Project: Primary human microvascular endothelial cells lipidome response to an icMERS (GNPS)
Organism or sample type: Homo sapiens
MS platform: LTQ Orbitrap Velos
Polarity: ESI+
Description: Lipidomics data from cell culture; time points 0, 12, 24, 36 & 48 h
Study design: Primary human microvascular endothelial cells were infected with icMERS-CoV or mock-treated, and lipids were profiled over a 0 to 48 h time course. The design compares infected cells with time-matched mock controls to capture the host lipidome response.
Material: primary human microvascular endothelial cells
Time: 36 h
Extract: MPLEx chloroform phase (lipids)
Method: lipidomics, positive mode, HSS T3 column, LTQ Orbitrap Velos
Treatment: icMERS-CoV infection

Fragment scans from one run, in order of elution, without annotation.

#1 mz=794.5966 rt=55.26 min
Peak m/z:
184.049 185.033 186.129 255.184 283.297 507.456 526.410 527.414 528.360 552.389 553.371 554.348 611.630 652.591 653.591 735.502
I:
1.000 0.168 0.052 0.010 0.028 0.013 0.020 0.041 0.014 0.015 0.027 0.018 0.057 0.017 0.077 0.345

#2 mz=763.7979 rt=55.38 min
Peak m/z:
124.999 184.073 185.076 186.077 187.080 382.403
I:
0.030 1.000 0.322 0.202 0.027 0.801

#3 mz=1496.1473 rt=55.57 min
Peak m/z:
734.728 735.706 736.679 748.742 749.750 750.723 760.753 761.750 762.708 774.746 775.749 776.752 846.793 847.911 917.756 918.759 919.776 943.815 944.807 945.779 1436.370 1437.247
I:
0.575 0.854 0.476 0.078 0.127 0.069 0.533 1.000 0.542 0.076 0.137 0.078 0.011 0.011 0.024 0.053 0.040 0.027 0.055 0.042 0.019 0.091

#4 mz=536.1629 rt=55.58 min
Peak m/z:
147.065 149.044 167.055 207.031 221.084 223.063 225.042 239.094 281.050 297.082 299.061 326.965 341.016 344.975 355.069 359.027 415.035 503.105
I:
0.177 0.450 0.047 0.013 0.141 0.100 0.030 0.040 1.000 0.013 0.675 0.124 0.149 0.149 0.029 0.099 0.505 0.028

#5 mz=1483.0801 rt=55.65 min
Peak m/z:
692.584 716.695 717.618 718.667 720.632 732.607 734.449 735.545 738.431 748.530 749.798 750.860 764.721 766.737 768.688 780.742 803.496 901.704 1104.446 1117.862 1127.040 1289.955
I:
0.158 0.180 0.053 1.000 0.051 0.059 0.092 0.074 0.061 0.126 0.089 0.052 0.071 0.566 0.172 0.169 0.067 0.075 0.051 0.094 0.062 0.049

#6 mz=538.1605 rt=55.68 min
Peak m/z:
147.065 149.044 150.043 151.041 221.084 223.066 281.050 282.051 283.047 299.061 300.061 301.058 326.965 328.962 341.016 343.014 344.975 346.973 361.025 415.034 416.036 417.033
I:
0.259 0.699 0.088 0.210 0.149 0.112 0.864 0.436 1.000 0.553 0.251 0.623 0.079 0.165 0.072 0.202 0.080 0.212 0.123 0.095 0.143 0.898

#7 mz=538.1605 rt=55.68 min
Peak m/z:
281.070 282.082 283.048 298.981 301.101 504.224 505.124 519.695 521.114 521.737
I:
0.066 0.036 0.096 0.016 0.019 0.026 0.335 0.015 1.000 0.021

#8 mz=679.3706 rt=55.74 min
Peak m/z:
184.113 209.113 305.345 322.049 323.337 340.422 371.091 567.492 623.423 660.731 661.749 662.419 663.044
I:
0.015 0.016 0.175 0.463 1.000 0.013 0.013 0.011 0.278 0.045 0.245 0.993 0.016

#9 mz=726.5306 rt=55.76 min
Peak m/z:
266.253 267.298 361.303 362.303 363.337 364.294 365.264 366.234 585.609 601.546 667.536 707.636 708.568
I:
0.020 0.025 0.170 0.288 0.196 0.744 1.000 0.486 0.081 0.011 0.014 0.083 0.302

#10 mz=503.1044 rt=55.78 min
Peak m/z:
95.086 109.101 123.115 147.065 149.044 167.055 205.122 221.083 225.042 239.095 264.268 265.018 281.050 283.030 299.061 324.983 326.964 341.017 344.975 359.027 399.001 415.035
I:
0.023 0.022 0.021 0.353 1.000 0.109 0.026 0.189 0.027 0.047 0.042 0.047 0.768 0.029 0.488 0.029 0.307 0.108 0.401 0.068 0.029 0.047

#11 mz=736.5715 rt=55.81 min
Peak m/z:
124.999 184.073 185.076 186.077
I:
0.027 1.000 0.255 0.107

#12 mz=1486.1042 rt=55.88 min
Peak m/z:
692.539 694.452 718.604 732.658 742.604 750.603 768.670 770.688 782.699 794.771 808.832 845.515 873.844 875.326 901.683 903.573 936.009 951.579 1138.761 1202.859 1424.206 1427.101
I:
0.066 0.028 0.879 0.159 0.029 0.025 1.000 0.022 0.140 0.026 0.022 0.020 0.041 0.026 0.137 0.022 0.034 0.073 0.031 0.050 0.025 0.074

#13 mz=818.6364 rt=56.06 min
Peak m/z:
184.042 506.431 552.383 631.573 632.647 633.618 677.562 758.338 759.593 760.635 800.671
I:
1.000 0.015 0.119 0.029 0.035 0.469 0.405 0.033 0.235 0.346 0.011

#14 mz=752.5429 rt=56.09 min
Peak m/z:
302.242 361.271 362.311 363.276 364.289 365.292 366.258 368.341 369.325 387.309 388.298 389.336 390.305 391.299 392.259 467.487 610.731 611.582 651.589 652.632 734.587 735.728
I:
0.039 0.130 0.238 0.165 0.489 0.548 0.278 0.168 0.092 0.120 0.291 0.204 0.690 1.000 0.582 0.043 0.033 0.245 0.051 0.051 0.542 0.061

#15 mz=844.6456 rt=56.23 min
Peak m/z:
184.041 657.721 658.883 659.691 703.581 746.828 784.443 785.632 786.668 826.850 827.874
I:
0.127 0.023 0.054 1.000 0.053 0.012 0.029 0.091 0.194 0.025 0.011

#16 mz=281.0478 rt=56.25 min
Peak m/z:
151.028 265.019 281.050
I:
0.005 0.020 1.000

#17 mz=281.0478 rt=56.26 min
Peak m/z:
149.126 150.147 151.114 153.124 155.129 194.064 195.182 205.032 206.107 207.125 220.126 235.263 239.183 246.197 263.276 265.288 267.126
I:
0.073 0.079 0.166 0.073 0.021 0.022 0.017 0.203 0.440 1.000 0.021 0.048 0.071 0.022 0.358 0.060 0.043

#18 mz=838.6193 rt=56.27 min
Peak m/z:
184.083 185.050 186.051 208.005 262.072 283.290 311.322 555.451 631.672 653.548 740.696 751.606 820.660
I:
1.000 0.264 0.089 0.011 0.029 0.014 0.015 0.015 0.013 0.928 0.012 0.012 0.020

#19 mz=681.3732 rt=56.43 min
Peak m/z:
201.258 305.371 322.114 323.273 324.226 325.352 421.517 513.173 521.469 526.964 535.718 553.525 555.522 568.379 569.310 622.553 623.589 624.465 625.426 645.809 662.637 664.308
I:
0.014 0.122 0.102 0.479 0.234 0.190 0.012 0.032 0.012 0.014 0.020 0.019 0.012 0.062 0.140 0.012 0.029 0.223 1.000 0.023 0.067 0.979

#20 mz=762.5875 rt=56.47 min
Peak m/z:
184.038 185.079 186.091 378.252
I:
1.000 0.254 0.105 0.025

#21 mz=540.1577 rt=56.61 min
Peak m/z:
147.066 149.044 149.062 150.043 151.041 223.078 281.050 282.050 283.047 284.048 285.045 299.059 300.062 301.058 302.059 303.055 343.013 345.011 417.032 418.033 419.032 507.103
I:
0.113 0.388 0.090 0.096 0.268 0.117 0.237 0.245 1.000 0.372 0.423 0.193 0.153 0.574 0.196 0.216 0.115 0.104 0.331 0.227 0.872 0.244

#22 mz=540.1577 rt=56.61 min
Peak m/z:
281.115 282.089 283.023 284.082 285.032 301.090 506.156 507.124 521.619 523.098 524.040
I:
0.018 0.022 0.087 0.031 0.042 0.021 0.027 0.343 0.036 1.000 0.012

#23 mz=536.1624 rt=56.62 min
Peak m/z:
147.065 149.044 167.055 207.032 221.084 223.063 225.042 239.094 281.050 297.081 299.061 326.965 341.017 344.975 355.069 359.027 415.035 503.104
I:
0.167 0.438 0.052 0.017 0.136 0.103 0.033 0.030 1.000 0.017 0.650 0.130 0.161 0.146 0.028 0.103 0.490 0.035

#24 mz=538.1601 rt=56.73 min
Peak m/z:
147.065 149.044 150.044 151.041 221.083 223.063 281.050 282.050 283.047 299.060 300.061 301.057 328.964 341.016 343.014 346.972 361.025 415.037 416.036 417.033 505.104 520.547
I:
0.240 0.650 0.071 0.148 0.161 0.087 0.865 0.368 0.967 0.501 0.236 0.639 0.096 0.072 0.197 0.110 0.159 0.110 0.135 1.000 0.162 0.073

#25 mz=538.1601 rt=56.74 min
Peak m/z:
281.115 282.061 283.151 299.269 301.076 504.336 505.133 519.696 521.009 521.790
I:
0.054 0.030 0.074 0.014 0.010 0.029 0.267 0.022 1.000 0.024

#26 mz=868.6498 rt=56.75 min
Peak m/z:
243.196 291.300 305.336 307.300 309.298 311.343 349.375 369.386 427.424 504.351 586.410 603.507 681.607 683.031 683.641 769.527 808.655 809.569 810.656 848.528 850.647 851.727
I:
0.025 0.023 0.059 0.126 0.227 0.116 0.029 0.283 0.063 0.174 0.095 0.025 0.032 0.070 1.000 0.026 0.135 0.088 0.499 0.023 0.164 0.555

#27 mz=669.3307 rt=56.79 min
Peak m/z:
277.227 295.275 312.326 340.004 612.421 613.651 650.304 651.526 652.348
I:
0.087 0.807 0.011 0.292 0.014 0.023 0.033 0.213 1.000

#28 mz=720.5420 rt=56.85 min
Peak m/z:
184.067 185.121 577.592 578.615 579.537
I:
0.105 0.012 0.092 0.161 1.000

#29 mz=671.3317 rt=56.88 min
Peak m/z:
278.303 295.312 297.367 340.010 341.186 342.094 540.664 652.443 653.662 654.320 655.107
I:
0.042 0.421 0.209 0.137 0.061 0.107 0.021 0.068 0.313 1.000 0.012

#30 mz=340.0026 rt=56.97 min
Peak m/z:
97.132 104.113 124.084 131.017 149.175 197.070 211.162 219.029 230.146 255.143 263.098 276.068 279.138 298.197 304.250 321.387 322.378 325.212
I:
0.021 0.147 0.040 0.042 0.023 0.033 0.019 0.170 0.020 0.020 0.146 1.000 0.016 0.014 0.023 0.027 0.190 0.040
